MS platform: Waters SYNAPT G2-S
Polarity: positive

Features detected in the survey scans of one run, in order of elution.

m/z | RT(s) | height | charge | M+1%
766.529 | 15 | 1.2e3 | - | -
614.939 | 15 | 1.2e3 | - | -
692.467 | 15 | 9.4e2 | - | -
502.374 | 15 | 9.4e2 | - | -
698.438 | 17 | 1.5e3 | - | -
126.111 | 17 | 1.1e3 | - | -
483.365 | 17 | 9.4e2 | - | -
1172.710 | 19 | 1.3e3 | - | -
705.012 | 19 | 1.1e3 | - | -
277.216 | 19 | 8.4e2 | - | -
906.678 | 21 | 1.3e3 | - | -
1168.851 | 21 | 1.2e3 | - | -
772.475 | 21 | 1.1e3 | - | -
400.343 | 21 | 1.0e3 | - | -
689.928 | 23 | 1.0e3 | - | -
226.156 | 23 | 9.5e2 | - | -
276.728 | 26 | 1.5e3 | - | -
1009.744 | 26 | 1.4e3 | - | -
684.429 | 28 | 1.7e3 | - | -
1124.825 | 28 | 1.4e3 | - | -
504.874 | 28 | 1.3e3 | - | -
594.443 | 30 | 1.7e3 | - | -
390.298 | 30 | 1.4e3 | - | -
409.184 | 40 | 2.9e3 | - | -
393.252 | 40 | 2.8e3 | - | -
666.129 | 40 | 2.6e3 | - | -
493.312 | 40 | 2.1e3 | - | -
475.827 | 40 | 1.7e3 | - | -
943.636 | 43 | 1.9e3 | - | -
289.154 | 43 | 1.8e3 | - | -
713.972 | 43 | 1.7e3 | - | -
577.369 | 43 | 1.6e3 | - | -
1161.751 | 43 | 1.6e3 | - | -
325.271 | 43 | 1.6e3 | - | -
647.936 | 43 | 1.4e3 | - | -
221.124 | 45 | 2.3e3 | - | -
952.576 | 45 | 1.8e3 | - | -
303.144 | 45 | 1.6e3 | - | -
383.109 | 45 | 1.5e3 | - | -
541.262 | 45 | 1.5e3 | - | -
